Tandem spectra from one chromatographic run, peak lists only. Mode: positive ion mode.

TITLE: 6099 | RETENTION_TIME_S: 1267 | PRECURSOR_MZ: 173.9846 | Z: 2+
[70.9579]=16.6
[72.9370]=6.7
[111.9844]=43.2
[129.9950]=21.4
[131.9743]=100.0
[132.9582]=74.8
[149.9848]=44.6
[150.9688]=90.4
[155.9742]=40.6
[173.9848]=38.8

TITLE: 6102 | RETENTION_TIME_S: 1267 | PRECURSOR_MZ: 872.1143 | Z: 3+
[230.1133]=45.5
[240.1341]=100.0
[257.1242]=49.9
[258.1081]=69.4
[313.1863]=74.5
[368.1927]=47.0
[424.2191]=42.8
[442.2299]=52.5
[656.3585]=40.3
[941.4674]=39.0

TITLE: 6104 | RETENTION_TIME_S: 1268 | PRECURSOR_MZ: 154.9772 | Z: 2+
[67.0543]=9.5
[69.9610]=10.9
[72.9371]=4.7
[90.9476]=3.7
[109.1012]=6.2
[113.9638]=7.1
[131.9614]=83.8
[149.9720]=100.0
[154.9774]=4.0
[167.9825]=7.5

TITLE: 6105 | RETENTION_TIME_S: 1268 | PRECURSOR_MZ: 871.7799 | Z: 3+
[195.1128]=42.4
[240.0973]=42.1
[240.1340]=100.0
[257.1244]=62.7
[258.1081]=47.4
[313.1866]=58.2
[424.2196]=40.9
[442.2288]=56.8
[717.3408]=41.0
[734.3680]=42.4

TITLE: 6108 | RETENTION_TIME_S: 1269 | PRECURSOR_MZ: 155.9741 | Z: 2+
[70.9579]=20.2
[72.9371]=5.6
[88.9684]=4.4
[95.0603]=6.4
[110.0713]=100.0
[111.9844]=24.3
[129.9950]=4.1
[132.9583]=68.7
[150.9688]=44.0
[155.9742]=6.3

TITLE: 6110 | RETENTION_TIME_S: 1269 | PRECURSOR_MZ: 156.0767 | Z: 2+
[70.9579]=20.8
[72.9371]=5.9
[88.9684]=4.7
[95.0603]=5.9
[110.0713]=100.0
[111.9844]=22.6
[129.9950]=4.5
[132.9582]=67.6
[150.9688]=43.8
[156.0767]=20.1

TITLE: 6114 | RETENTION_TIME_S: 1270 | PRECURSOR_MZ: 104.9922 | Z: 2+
[58.9952]=22.9
[61.0286]=36.7
[75.7328]=18.3
[79.0543]=28.7
[87.0440]=100.0
[88.0758]=26.8
[91.6222]=25.5
[98.8197]=19.8
[122.6873]=19.4
[123.2066]=20.1

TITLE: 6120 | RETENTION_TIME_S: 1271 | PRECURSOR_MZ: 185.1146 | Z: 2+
[60.0810]=10.5
[61.0844]=13.4
[86.0964]=3.5
[87.0998]=100.0
[98.9843]=2.4
[105.1104]=3.3
[124.9999]=47.0
[126.0032]=27.5
[129.0184]=1.5
[185.1148]=71.8

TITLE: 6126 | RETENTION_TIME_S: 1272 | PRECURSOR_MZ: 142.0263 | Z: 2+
[55.0546]=45.1
[57.0702]=100.0
[60.0446]=17.0
[83.0855]=17.0
[97.0649]=4.3
[101.0961]=8.3
[118.9674]=28.7
[119.0191]=8.3
[137.0295]=3.9
[142.0264]=7.1

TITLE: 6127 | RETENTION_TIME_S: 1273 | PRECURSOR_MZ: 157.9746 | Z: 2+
[57.9351]=6.3
[72.0808]=4.1
[93.9560]=5.4
[98.9753]=6.9
[116.9719]=100.0
[131.9955]=6.7
[134.9586]=10.1
[152.9691]=31.8
[170.9799]=4.8
[175.9853]=4.2

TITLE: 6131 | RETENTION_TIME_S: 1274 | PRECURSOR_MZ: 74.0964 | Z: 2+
[56.0498]=2.1
[57.0338]=1.7
[74.0964]=100.0

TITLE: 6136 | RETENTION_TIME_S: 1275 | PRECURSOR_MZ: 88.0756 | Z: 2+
[53.0389]=0.7
[56.0498]=1.0
[60.0446]=2.0
[70.0652]=32.8
[71.0491]=1.5
[72.9981]=4.2
[88.0757]=100.0

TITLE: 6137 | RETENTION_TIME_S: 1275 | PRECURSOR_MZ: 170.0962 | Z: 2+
[68.0496]=1.7
[70.0652]=4.2
[72.0808]=7.1
[92.0494]=8.4
[93.0573]=8.7
[109.0761]=6.8
[111.0917]=27.5
[124.0870]=38.3
[163.9775]=2.1
[170.0967]=100.0

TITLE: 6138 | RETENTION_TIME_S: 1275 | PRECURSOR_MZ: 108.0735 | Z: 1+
[81.0447]=100.0
[90.0631]=8.3

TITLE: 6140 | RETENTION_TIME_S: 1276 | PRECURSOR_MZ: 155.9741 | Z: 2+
[70.9579]=23.7
[72.9371]=6.7
[88.9684]=5.2
[95.0604]=6.8
[110.0713]=100.0
[111.9844]=26.9
[129.9950]=4.6
[132.9583]=75.2
[150.9688]=51.7
[155.9742]=6.4

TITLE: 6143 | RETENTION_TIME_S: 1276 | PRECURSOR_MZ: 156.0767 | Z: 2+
[70.9579]=24.7
[72.9371]=7.8
[88.9684]=4.5
[95.0604]=6.7
[110.0713]=100.0
[111.9844]=26.0
[129.9950]=4.5
[132.9583]=77.9
[150.9688]=47.6
[156.0768]=19.3

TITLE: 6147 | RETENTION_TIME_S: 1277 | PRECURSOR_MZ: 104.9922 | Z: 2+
[56.1901]=22.5
[59.0495]=24.1
[61.0286]=31.2
[68.0045]=23.5
[87.0440]=100.0
[91.6231]=36.6
[95.0491]=41.1
[101.5752]=27.8
[120.3003]=23.9
[120.7865]=29.3

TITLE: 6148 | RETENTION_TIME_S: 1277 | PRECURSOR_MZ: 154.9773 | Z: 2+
[67.0544]=8.9
[69.9610]=10.1
[72.9372]=3.8
[109.1012]=5.5
[113.9507]=3.6
[113.9637]=7.1
[131.9614]=80.2
[149.9720]=100.0
[167.9825]=6.4
[172.9878]=2.9

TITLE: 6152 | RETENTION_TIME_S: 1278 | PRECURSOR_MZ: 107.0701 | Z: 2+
[63.0442]=3.4
[66.0213]=2.7
[70.0841]=2.9
[89.0596]=100.0
[91.0542]=2.8
[91.6226]=4.4
[107.0701]=2.7
[112.9156]=2.4
[118.9840]=2.9
[120.8681]=2.6

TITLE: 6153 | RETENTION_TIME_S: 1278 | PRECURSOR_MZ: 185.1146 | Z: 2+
[60.0810]=8.9
[61.0843]=16.1
[72.0762]=1.4
[86.0963]=2.9
[87.0998]=100.0
[98.9841]=4.2
[105.1103]=4.7
[124.9998]=45.0
[126.0031]=29.9
[185.1148]=70.0

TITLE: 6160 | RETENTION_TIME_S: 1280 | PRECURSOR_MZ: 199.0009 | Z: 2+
[69.0700]=9.9
[74.0965]=8.3
[100.0756]=4.1
[111.1169]=4.9
[116.9719]=94.2
[131.9954]=38.4
[134.9589]=6.9
[152.9691]=27.1
[157.9745]=20.8
[175.9852]=100.0

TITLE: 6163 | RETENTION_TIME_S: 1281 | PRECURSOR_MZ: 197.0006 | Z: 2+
[70.9579]=13.7
[72.9371]=3.8
[88.9684]=6.4
[111.9844]=73.3
[114.9474]=4.1
[129.9950]=23.9
[132.9583]=72.3
[150.9689]=100.0
[155.9742]=87.2
[173.9848]=76.6

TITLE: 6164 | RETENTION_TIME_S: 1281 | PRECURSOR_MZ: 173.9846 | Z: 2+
[70.9579]=17.3
[111.9844]=46.2
[129.9951]=27.1
[131.9743]=100.0
[132.9583]=70.8
[149.9849]=53.6
[150.9689]=95.6
[155.9742]=47.1
[173.9848]=42.1
[191.9955]=6.6

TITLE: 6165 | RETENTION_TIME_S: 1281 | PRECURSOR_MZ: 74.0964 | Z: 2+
[56.0498]=2.5
[57.0338]=2.0
[74.0964]=100.0
[91.6212]=1.2

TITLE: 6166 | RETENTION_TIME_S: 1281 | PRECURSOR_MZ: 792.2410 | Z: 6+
[344.1266]=79.5
[355.1603]=45.3
[368.1924]=43.5
[403.2296]=45.5
[415.1644]=57.0
[424.2177]=42.0
[544.2070]=100.0
[585.2516]=60.4
[916.3744]=43.3
[1042.5037]=37.6

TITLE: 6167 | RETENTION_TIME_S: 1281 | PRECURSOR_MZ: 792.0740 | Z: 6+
[344.1272]=100.0
[355.1605]=51.8
[368.1923]=42.6
[403.2291]=46.9
[415.1639]=59.2
[424.2189]=48.6
[442.2295]=47.4
[544.2074]=92.1
[585.2538]=70.8
[916.3691]=57.2

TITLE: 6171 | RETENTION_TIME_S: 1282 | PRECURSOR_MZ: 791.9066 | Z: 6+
[344.1270]=100.0
[355.1610]=38.2
[368.1925]=38.3
[415.1641]=54.6
[442.2299]=40.2
[544.2076]=86.1
[585.2516]=42.7
[643.3028]=36.8
[785.3976]=34.9
[916.3693]=37.1

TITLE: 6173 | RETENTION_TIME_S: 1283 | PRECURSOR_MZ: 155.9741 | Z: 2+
[70.9579]=22.6
[72.9371]=5.5
[88.9684]=4.1
[95.0603]=6.5
[110.0713]=100.0
[111.9844]=25.2
[129.9950]=3.9
[132.9582]=69.0
[150.9688]=43.4
[155.9742]=7.0

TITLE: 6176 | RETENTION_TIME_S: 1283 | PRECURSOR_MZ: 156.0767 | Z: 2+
[70.9579]=19.6
[72.9371]=4.9
[88.9683]=4.3
[95.0603]=6.4
[110.0712]=100.0
[111.9843]=22.6
[129.9949]=3.4
[132.9582]=62.7
[150.9688]=38.8
[156.0767]=19.6

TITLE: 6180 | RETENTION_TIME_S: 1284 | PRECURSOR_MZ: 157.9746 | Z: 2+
[57.9350]=6.7
[72.0808]=4.0
[93.9559]=5.9
[98.9753]=6.4
[116.9718]=100.0
[131.9954]=8.8
[134.9585]=9.2
[152.9691]=35.1
[170.9798]=4.9
[175.9852]=4.9

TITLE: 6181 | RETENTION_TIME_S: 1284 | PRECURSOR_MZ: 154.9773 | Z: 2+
[67.0543]=9.2
[69.9610]=10.8
[72.9371]=4.3
[109.1012]=4.8
[113.9506]=4.0
[113.9637]=8.1
[131.9614]=76.2
[149.9719]=100.0
[167.9825]=6.8
[172.9881]=3.4

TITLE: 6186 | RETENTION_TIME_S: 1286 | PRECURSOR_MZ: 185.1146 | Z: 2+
[60.0810]=10.6
[61.0843]=11.8
[86.0962]=1.8
[87.0997]=94.7
[98.9841]=4.4
[105.1103]=3.7
[123.1164]=1.2
[124.9998]=50.1
[126.0031]=28.8
[185.1147]=100.0

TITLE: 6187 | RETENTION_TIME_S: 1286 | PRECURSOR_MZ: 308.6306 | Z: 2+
[76.0215]=50.2
[85.0284]=100.0
[97.0284]=34.0
[127.0390]=25.0
[128.0706]=59.5
[145.0972]=40.4
[162.0219]=31.5
[238.1184]=38.7
[256.1289]=26.0
[274.1393]=46.5

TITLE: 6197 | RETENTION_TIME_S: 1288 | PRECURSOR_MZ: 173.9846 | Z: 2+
[70.9579]=17.6
[111.9844]=46.4
[129.9950]=26.6
[131.9743]=90.1
[132.9583]=76.7
[149.9849]=54.7
[150.9689]=100.0
[155.9742]=40.5
[173.9849]=39.1
[191.9954]=8.7

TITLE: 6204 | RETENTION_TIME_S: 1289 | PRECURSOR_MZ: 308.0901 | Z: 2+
[76.0215]=100.0
[84.0444]=31.5
[85.0284]=8.3
[116.0164]=17.9
[130.0499]=21.0
[142.0322]=11.5
[144.0114]=19.1
[145.0972]=6.3
[162.0219]=56.3
[179.0485]=17.5

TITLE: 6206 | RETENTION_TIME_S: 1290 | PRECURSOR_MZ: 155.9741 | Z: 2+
[70.9579]=20.4
[72.9371]=5.8
[88.9684]=4.1
[95.0603]=6.9
[110.0713]=100.0
[111.9844]=21.7
[129.9950]=3.6
[132.9583]=68.2
[150.9688]=42.7
[155.9742]=6.0

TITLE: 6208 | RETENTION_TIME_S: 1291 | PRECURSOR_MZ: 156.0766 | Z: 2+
[70.9579]=19.8
[72.9371]=5.7
[95.0603]=5.7
[110.0713]=100.0
[111.9844]=21.9
[129.9950]=4.4
[132.9583]=63.1
[150.9688]=42.0
[156.0768]=19.7
[173.9848]=3.5

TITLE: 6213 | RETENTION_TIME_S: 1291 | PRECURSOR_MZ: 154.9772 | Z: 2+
[67.0543]=9.1
[69.9610]=10.7
[72.9372]=3.9
[109.1012]=4.3
[113.9507]=3.3
[113.9637]=5.6
[131.9614]=85.9
[149.9720]=100.0
[154.9774]=4.0
[167.9825]=7.0

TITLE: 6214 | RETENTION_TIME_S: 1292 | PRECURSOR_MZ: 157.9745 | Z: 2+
[57.9351]=6.8
[75.9453]=4.9
[93.9559]=7.0
[98.9753]=6.2
[116.9719]=100.0
[131.9954]=8.4
[134.9585]=8.0
[152.9691]=36.6
[170.9798]=5.5
[175.9852]=4.9

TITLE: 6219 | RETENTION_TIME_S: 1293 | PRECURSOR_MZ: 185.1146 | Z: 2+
[57.0701]=1.7
[60.0810]=7.7
[61.0844]=11.6
[86.0963]=4.4
[87.0998]=87.7
[105.1102]=1.7
[124.9999]=37.4
[126.0032]=17.9
[129.0179]=1.8
[185.1149]=100.0

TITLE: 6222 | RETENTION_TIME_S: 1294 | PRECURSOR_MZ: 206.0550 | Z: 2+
[84.0808]=9.1
[86.0964]=34.8
[116.0529]=5.4
[129.1023]=4.8
[130.1056]=1.7
[132.0908]=1.5
[146.9818]=100.0
[149.1169]=2.0
[164.9922]=1.6
[206.0553]=19.3

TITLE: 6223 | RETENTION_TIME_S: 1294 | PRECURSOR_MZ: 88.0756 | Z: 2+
[53.0389]=0.5
[56.0497]=0.7
[60.0446]=1.5
[70.0652]=32.5
[71.0491]=1.7
[72.9980]=3.9
[88.0757]=100.0

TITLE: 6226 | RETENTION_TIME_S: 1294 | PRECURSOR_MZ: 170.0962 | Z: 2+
[70.0652]=4.7
[72.0808]=7.3
[92.0495]=7.5
[93.0573]=8.5
[109.0761]=6.7
[111.0917]=27.6
[124.0870]=40.1
[145.9665]=3.1
[163.9772]=3.8
[170.0966]=100.0

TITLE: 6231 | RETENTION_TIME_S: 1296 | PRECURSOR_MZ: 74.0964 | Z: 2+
[56.0498]=2.4
[57.0338]=2.3
[74.0964]=100.0

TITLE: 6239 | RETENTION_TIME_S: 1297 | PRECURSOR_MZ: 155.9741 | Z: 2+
[70.9579]=26.3
[72.9371]=6.6
[88.9684]=4.5
[95.0603]=6.9
[110.0713]=100.0
[111.9844]=28.3
[129.9950]=4.0
[132.9583]=84.0
[150.9688]=54.7
[155.9742]=7.4

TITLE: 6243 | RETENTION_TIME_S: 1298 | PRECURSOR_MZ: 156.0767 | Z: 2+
[70.9579]=30.2
[72.9371]=8.6
[88.9684]=6.2
[95.0603]=6.7
[110.0713]=100.0
[111.9844]=31.7
[129.9950]=5.9
[132.9583]=95.6
[150.9688]=65.8
[156.0768]=20.5

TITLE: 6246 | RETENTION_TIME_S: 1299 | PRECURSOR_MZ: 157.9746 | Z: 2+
[57.9351]=7.2
[75.9453]=4.4
[93.9559]=6.0
[98.9753]=6.7
[116.9719]=100.0
[131.9955]=9.3
[134.9586]=8.8
[152.9691]=38.6
[170.9798]=4.5
[175.9852]=4.5

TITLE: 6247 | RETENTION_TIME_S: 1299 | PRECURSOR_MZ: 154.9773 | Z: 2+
[67.0543]=9.3
[69.9610]=9.1
[72.9371]=2.8
[90.9477]=2.8
[109.1012]=5.4
[113.9505]=2.6
[113.9637]=6.8
[131.9614]=81.4
[149.9720]=100.0
[167.9823]=7.8

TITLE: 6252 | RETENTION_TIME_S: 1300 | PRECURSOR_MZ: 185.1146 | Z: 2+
[60.0810]=4.2
[61.0843]=4.9
[72.0763]=1.6
[86.0963]=1.6
[87.0998]=51.4
[107.0855]=1.8
[109.1012]=1.7
[124.9999]=23.1
[126.0032]=15.5
[185.1148]=100.0

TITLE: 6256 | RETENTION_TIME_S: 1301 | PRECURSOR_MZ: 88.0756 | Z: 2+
[53.0389]=0.6
[56.0497]=0.6
[60.0447]=3.0
[68.0495]=0.6
[70.0652]=34.3
[71.0492]=1.6
[72.9981]=4.1
[88.0757]=100.0

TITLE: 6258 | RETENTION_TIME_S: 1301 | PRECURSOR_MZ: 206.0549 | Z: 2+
[84.0808]=23.3
[85.0841]=7.2
[86.0964]=37.4
[116.0528]=8.2
[129.1022]=9.9
[130.0862]=5.4
[132.0905]=5.5
[146.9817]=100.0
[149.1174]=6.3
[206.0553]=20.9

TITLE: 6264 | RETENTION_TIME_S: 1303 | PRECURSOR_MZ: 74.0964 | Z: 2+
[56.0498]=2.7
[57.0338]=2.5
[74.0964]=100.0

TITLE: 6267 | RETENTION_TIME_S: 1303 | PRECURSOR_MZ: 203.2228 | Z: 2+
[58.0654]=7.7
[70.0652]=1.9
[72.0808]=4.6
[84.0807]=11.4
[112.1120]=100.0
[116.0706]=2.3
[120.9649]=1.8
[129.1386]=99.4
[179.9781]=2.6
[203.2230]=5.6

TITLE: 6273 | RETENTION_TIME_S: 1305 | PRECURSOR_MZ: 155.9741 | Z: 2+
[70.9579]=17.7
[72.9371]=4.2
[88.9684]=3.5
[95.0603]=5.7
[110.0713]=100.0
[111.9844]=19.3
[129.9950]=3.5
[132.9583]=58.7
[150.9688]=36.7
[155.9742]=5.7

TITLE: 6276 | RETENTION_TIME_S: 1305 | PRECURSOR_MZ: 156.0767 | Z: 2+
[70.9579]=32.0
[72.9371]=8.6
[88.9684]=6.7
[95.0603]=6.2
[110.0713]=100.0
[111.9844]=34.3
[129.9951]=6.2
[132.9583]=97.3
[150.9689]=70.9
[156.0768]=19.5

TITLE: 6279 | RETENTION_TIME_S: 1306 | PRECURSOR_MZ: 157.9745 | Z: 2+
[57.9351]=7.6
[75.9453]=5.0
[93.9559]=7.0
[98.9753]=7.0
[116.9719]=100.0
[131.9954]=9.5
[134.9586]=10.8
[152.9691]=41.3
[170.9798]=4.3
[175.9852]=4.0

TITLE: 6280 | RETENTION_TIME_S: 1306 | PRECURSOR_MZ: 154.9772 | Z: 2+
[67.0543]=8.3
[69.9610]=9.8
[109.1012]=4.6
[113.9506]=3.3
[113.9637]=5.2
[131.9614]=77.0
[149.9719]=100.0
[154.9774]=3.4
[167.9823]=5.4
[172.9878]=3.4

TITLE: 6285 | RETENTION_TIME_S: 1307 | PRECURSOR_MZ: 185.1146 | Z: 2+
[60.0809]=5.5
[61.0844]=6.3
[87.0998]=33.7
[107.0855]=1.5
[109.1011]=1.3
[124.9998]=15.8
[126.0032]=8.5
[129.0181]=1.9
[139.1119]=1.7
[185.1148]=100.0

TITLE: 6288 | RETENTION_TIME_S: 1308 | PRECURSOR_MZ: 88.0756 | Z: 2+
[53.0390]=0.5
[56.0497]=1.2
[60.0446]=1.7
[70.0652]=32.9
[71.0491]=2.1
[72.9981]=3.8
[88.0757]=100.0

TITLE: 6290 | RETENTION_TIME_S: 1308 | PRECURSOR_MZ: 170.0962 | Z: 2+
[70.0652]=3.1
[72.0808]=4.2
[92.0494]=9.4
[93.0573]=6.2
[109.0761]=4.6
[111.0917]=22.4
[124.0870]=34.7
[145.9664]=2.4
[163.9771]=3.8
[170.0966]=100.0

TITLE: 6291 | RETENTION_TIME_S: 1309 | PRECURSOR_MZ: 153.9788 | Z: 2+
[68.9626]=23.5
[70.9418]=5.9
[86.9731]=12.7
[88.9523]=5.6
[109.9891]=30.5
[127.9996]=12.2
[130.9630]=77.4
[148.9735]=100.0
[153.9788]=7.6
[171.9893]=7.1

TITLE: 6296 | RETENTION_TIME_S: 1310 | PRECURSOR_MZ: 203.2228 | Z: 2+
[58.0654]=6.2
[70.0652]=15.0
[71.0604]=6.3
[84.0808]=9.1
[88.0869]=10.3
[112.1120]=96.3
[116.0706]=21.9
[129.1386]=100.0
[158.1288]=6.5
[172.1080]=7.3

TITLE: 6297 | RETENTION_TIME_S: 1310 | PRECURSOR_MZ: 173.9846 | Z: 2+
[70.9579]=14.5
[111.9844]=47.4
[129.9950]=26.4
[131.9742]=92.0
[132.9583]=85.3
[149.9848]=52.1
[150.9688]=100.0
[155.9742]=41.6
[173.9848]=45.2
[191.9954]=8.3

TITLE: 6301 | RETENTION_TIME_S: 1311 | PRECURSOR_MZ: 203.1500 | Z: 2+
[70.0652]=23.3
[71.0604]=9.4
[84.0807]=9.0
[88.0869]=17.0
[112.1120]=96.5
[116.0706]=33.5
[129.1386]=100.0
[158.1287]=10.6
[172.1080]=11.4
[203.1502]=27.6

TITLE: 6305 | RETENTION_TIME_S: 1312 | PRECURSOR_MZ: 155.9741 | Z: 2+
[70.9579]=14.0
[72.9371]=3.4
[83.0603]=3.0
[95.0603]=6.8
[110.0712]=100.0
[111.9843]=16.2
[129.9949]=2.9
[132.9582]=47.6
[150.9688]=32.0
[155.9742]=4.2

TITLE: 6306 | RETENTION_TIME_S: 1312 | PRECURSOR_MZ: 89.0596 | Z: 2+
[52.8425]=2.2
[58.0290]=2.2
[67.7119]=2.5
[71.0684]=4.3
[72.0356]=2.5
[72.0444]=15.0
[72.0807]=5.3
[89.0597]=100.0
[91.6223]=3.9
[95.9548]=2.6

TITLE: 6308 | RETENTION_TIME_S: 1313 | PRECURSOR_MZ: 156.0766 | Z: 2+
[70.9579]=13.0
[72.9371]=3.8
[83.0603]=3.0
[88.9684]=3.1
[95.0603]=6.1
[110.0713]=100.0
[111.9843]=14.5
[132.9582]=41.6
[150.9688]=31.3
[156.0767]=20.9

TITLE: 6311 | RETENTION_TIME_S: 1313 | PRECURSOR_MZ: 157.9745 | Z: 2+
[57.9351]=6.3
[75.9453]=4.4
[93.9559]=6.1
[98.9753]=8.3
[116.9719]=100.0
[131.9954]=10.1
[134.9586]=9.1
[152.9692]=39.3
[170.9798]=5.5
[175.9851]=4.3

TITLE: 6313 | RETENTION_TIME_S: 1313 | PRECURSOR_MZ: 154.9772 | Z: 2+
[67.0544]=11.8
[69.9611]=11.0
[81.0699]=2.7
[109.1012]=5.6
[113.9509]=3.1
[113.9638]=3.7
[131.9614]=82.1
[149.9720]=100.0
[154.9775]=3.3
[167.9826]=6.8

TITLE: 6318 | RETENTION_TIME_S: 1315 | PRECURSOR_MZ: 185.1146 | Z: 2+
[60.0809]=2.0
[61.0843]=3.6
[68.9972]=1.7
[87.0998]=28.6
[121.1011]=1.6
[124.9998]=12.4
[126.0033]=5.5
[129.0183]=1.6
[139.0755]=1.7
[185.1149]=100.0

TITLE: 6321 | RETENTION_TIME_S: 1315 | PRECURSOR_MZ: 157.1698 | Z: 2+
[58.0654]=56.8
[68.9972]=5.6
[110.0712]=9.6
[111.0077]=10.0
[111.0687]=8.6
[111.0746]=40.4
[139.0027]=6.0
[140.1434]=78.3
[150.9688]=5.4
[157.1700]=100.0

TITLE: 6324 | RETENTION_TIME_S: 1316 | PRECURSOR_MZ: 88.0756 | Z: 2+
[56.0498]=1.3
[60.0446]=2.8
[70.0652]=32.1
[71.0492]=1.3
[71.0604]=0.7
[72.9981]=3.2
[88.0757]=100.0

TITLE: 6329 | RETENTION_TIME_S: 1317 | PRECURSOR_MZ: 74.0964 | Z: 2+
[56.0498]=2.2
[57.0338]=1.7
[74.0964]=100.0

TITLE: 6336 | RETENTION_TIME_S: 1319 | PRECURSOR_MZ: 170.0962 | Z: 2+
[59.0607]=2.1
[68.0496]=2.9
[70.0652]=4.3
[72.0808]=3.6
[92.0494]=8.3
[93.0572]=7.0
[109.0761]=5.7
[111.0917]=29.4
[124.0870]=34.8
[170.0966]=100.0

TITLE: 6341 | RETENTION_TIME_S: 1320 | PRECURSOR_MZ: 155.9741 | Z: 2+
[70.9579]=18.6
[72.9371]=4.2
[88.9684]=4.4
[95.0604]=7.0
[110.0713]=100.0
[111.9844]=22.0
[129.9950]=4.1
[132.9583]=58.0
[150.9689]=46.0
[155.9743]=4.8

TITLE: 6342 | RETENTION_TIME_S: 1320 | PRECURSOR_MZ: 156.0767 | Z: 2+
[70.9579]=15.6
[72.9371]=4.0
[88.9684]=3.9
[95.0604]=6.1
[110.0713]=100.0
[111.9844]=18.8
[129.9950]=3.8
[132.9583]=47.4
[150.9689]=41.4
[156.0768]=20.1

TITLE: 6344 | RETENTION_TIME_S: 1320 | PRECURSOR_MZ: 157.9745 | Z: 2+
[57.9351]=6.1
[93.9559]=5.7
[98.9753]=9.2
[116.9719]=100.0
[131.9954]=8.8
[134.9586]=10.3
[141.1467]=6.9
[152.9691]=34.7
[170.9797]=5.9
[175.9852]=4.6

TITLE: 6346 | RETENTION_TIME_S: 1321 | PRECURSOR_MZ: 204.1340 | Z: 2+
[84.0444]=16.0
[84.0808]=100.0
[117.0739]=11.3
[126.0550]=18.7
[129.1022]=74.2
[130.0863]=53.8
[138.0550]=13.9
[141.1024]=14.3
[147.1128]=32.1
[204.1343]=13.4

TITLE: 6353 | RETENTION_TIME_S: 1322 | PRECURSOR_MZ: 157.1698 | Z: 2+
[58.0654]=53.5
[84.0808]=2.8
[110.0713]=4.1
[111.0076]=6.4
[111.0746]=17.7
[132.9582]=3.3
[139.0026]=3.5
[140.1434]=77.9
[150.9689]=3.8
[157.1700]=100.0

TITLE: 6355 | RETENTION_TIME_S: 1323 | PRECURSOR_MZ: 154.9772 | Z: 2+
[67.0544]=10.9
[69.9610]=11.3
[81.0699]=2.9
[109.1012]=5.3
[113.9508]=2.4
[131.9614]=78.6
[149.9720]=100.0
[154.9775]=3.9
[167.9824]=6.4
[172.9879]=2.9

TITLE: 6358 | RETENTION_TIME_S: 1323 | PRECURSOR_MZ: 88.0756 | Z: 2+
[53.0390]=0.5
[56.0497]=1.2
[60.0447]=2.9
[70.0652]=32.0
[71.0492]=1.4
[72.9981]=4.6
[88.0757]=100.0

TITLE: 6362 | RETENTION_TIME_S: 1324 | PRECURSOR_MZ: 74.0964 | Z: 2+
[56.0498]=2.8
[57.0338]=2.2
[74.0964]=100.0

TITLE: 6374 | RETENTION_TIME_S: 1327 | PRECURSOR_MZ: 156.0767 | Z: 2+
[70.9579]=14.1
[72.9371]=3.5
[88.9684]=5.1
[95.0603]=6.0
[110.0713]=100.0
[111.9844]=17.5
[129.9951]=3.9
[132.9583]=43.9
[150.9688]=41.6
[156.0768]=18.6

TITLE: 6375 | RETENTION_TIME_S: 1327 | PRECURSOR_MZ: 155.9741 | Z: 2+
[70.9579]=18.0
[72.9371]=4.3
[88.9684]=6.1
[95.0604]=6.0
[110.0713]=100.0
[111.9844]=20.1
[129.9950]=4.5
[132.9583]=49.3
[150.9689]=53.4
[155.9742]=4.6

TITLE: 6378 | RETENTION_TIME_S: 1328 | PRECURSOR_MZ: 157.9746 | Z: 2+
[57.9351]=7.0
[58.0654]=5.1
[75.9453]=5.1
[93.9560]=6.7
[98.9753]=5.8
[116.9719]=100.0
[131.9955]=9.1
[134.9586]=10.9
[141.1467]=7.4
[152.9692]=40.1

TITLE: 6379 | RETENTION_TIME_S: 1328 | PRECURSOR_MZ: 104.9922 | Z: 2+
[58.9952]=19.2
[65.1282]=18.1
[67.3032]=17.2
[79.0542]=19.9
[87.0441]=100.0
[89.6568]=16.7
[95.0491]=40.1
[107.4544]=17.1
[114.3298]=16.9
[121.2685]=16.9

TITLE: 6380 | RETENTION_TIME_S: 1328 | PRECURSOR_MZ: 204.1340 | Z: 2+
[84.0445]=21.2
[84.0808]=100.0
[116.0707]=13.6
[117.0740]=14.1
[126.0551]=23.6
[129.1023]=73.1
[130.0863]=55.5
[138.0549]=24.9
[141.1023]=19.5
[147.1129]=34.0

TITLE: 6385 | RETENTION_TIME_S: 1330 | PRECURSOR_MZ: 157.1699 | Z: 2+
[58.0654]=57.4
[84.0808]=3.1
[111.0077]=3.6
[111.0746]=7.3
[132.9583]=4.6
[140.1434]=78.5
[150.9689]=5.8
[151.9696]=3.4
[151.9718]=2.8
[157.1700]=100.0

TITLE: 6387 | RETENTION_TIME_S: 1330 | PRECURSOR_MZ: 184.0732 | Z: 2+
[58.0655]=0.6
[60.0810]=11.5
[71.0730]=1.6
[84.0808]=0.9
[86.0964]=54.9
[98.9842]=1.8
[104.1071]=1.7
[124.9999]=37.0
[125.1074]=2.8
[184.0734]=100.0

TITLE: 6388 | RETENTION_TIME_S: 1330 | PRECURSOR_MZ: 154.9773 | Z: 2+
[67.0544]=7.6
[69.9610]=12.3
[109.1012]=5.0
[113.9505]=2.7
[113.9638]=4.2
[131.9614]=80.5
[149.9720]=100.0
[154.9772]=3.0
[167.9825]=6.8
[172.9878]=3.2

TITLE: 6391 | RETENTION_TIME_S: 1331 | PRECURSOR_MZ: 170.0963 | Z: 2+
[70.0652]=3.4
[72.0808]=2.5
[92.0495]=8.4
[93.0573]=9.3
[109.0761]=4.3
[111.0917]=27.6
[124.0870]=22.4
[145.9666]=3.0
[163.9771]=3.5
[170.0966]=100.0

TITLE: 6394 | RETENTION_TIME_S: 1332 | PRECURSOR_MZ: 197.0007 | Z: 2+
[70.9578]=16.2
[88.9683]=5.2
[111.9844]=72.9
[113.9636]=4.1
[114.9473]=4.5
[129.9950]=24.8
[132.9582]=70.4
[150.9688]=100.0
[155.9742]=88.9
[173.9848]=77.5

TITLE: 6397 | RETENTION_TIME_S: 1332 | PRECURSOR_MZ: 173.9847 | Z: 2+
[70.9579]=15.9
[88.9684]=6.5
[111.9844]=48.9
[129.9950]=23.3
[131.9743]=86.5
[132.9583]=76.8
[149.9848]=49.6
[150.9688]=100.0
[155.9742]=40.4
[173.9848]=38.5

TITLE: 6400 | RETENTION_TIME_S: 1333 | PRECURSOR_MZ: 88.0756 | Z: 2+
[56.0498]=1.2
[60.0447]=2.5
[68.0496]=0.5
[70.0652]=31.5
[71.0492]=2.4
[72.9981]=3.9
[88.0757]=100.0
[91.6229]=1.3

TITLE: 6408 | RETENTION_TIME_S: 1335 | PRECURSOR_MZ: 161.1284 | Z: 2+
[72.0808]=100.0
[84.0808]=30.9
[130.0863]=3.4
[144.1019]=29.8
[161.1284]=4.7

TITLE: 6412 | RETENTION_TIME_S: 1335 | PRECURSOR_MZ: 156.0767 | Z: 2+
[70.9579]=32.2
[72.9371]=9.5
[88.9684]=9.4
[110.0713]=43.8
[111.9844]=38.3
[129.9950]=8.2
[132.9583]=100.0
[150.9688]=85.6
[156.0767]=8.0
[173.9848]=5.4

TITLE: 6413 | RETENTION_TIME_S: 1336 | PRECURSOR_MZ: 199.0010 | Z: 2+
[69.0699]=8.0
[74.0964]=7.1
[111.1168]=4.7
[116.9719]=97.4
[131.9954]=41.9
[134.9586]=8.6
[152.9692]=26.3
[157.9745]=24.8
[170.9798]=4.8
[175.9852]=100.0

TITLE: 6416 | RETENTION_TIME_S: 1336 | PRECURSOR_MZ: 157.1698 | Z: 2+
[58.0654]=57.9
[84.0808]=3.3
[111.0077]=3.2
[111.0746]=4.0
[132.9583]=3.8
[133.9620]=2.2
[140.1434]=79.4
[150.9689]=4.0
[151.9721]=2.3
[157.1700]=100.0

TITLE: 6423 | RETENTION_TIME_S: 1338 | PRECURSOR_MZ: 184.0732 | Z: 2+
[58.0654]=0.7
[60.0810]=13.5
[71.0729]=1.9
[84.0807]=0.7
[86.0964]=56.1
[98.9841]=2.2
[104.1069]=1.6
[124.9999]=35.1
[125.1074]=4.2
[184.0734]=100.0

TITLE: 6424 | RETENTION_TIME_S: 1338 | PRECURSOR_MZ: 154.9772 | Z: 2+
[67.0543]=8.7
[69.9610]=10.8
[109.1011]=4.8
[113.9505]=3.3
[113.9638]=3.2
[131.9613]=81.5
[149.9719]=100.0
[154.9772]=3.4
[167.9825]=4.3
[172.9879]=3.7

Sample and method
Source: Mus musculus
Instrument: Thermo Exactive Plus Orbitrap
This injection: time: 9 h; treatment: LPS; genotype: wild type; material: bone marrow-derived macrophages; method: HILIC, positive mode; chromatography: HILIC; XBridge BEH Amide (150 x 2.1mm, 2.5um)
Data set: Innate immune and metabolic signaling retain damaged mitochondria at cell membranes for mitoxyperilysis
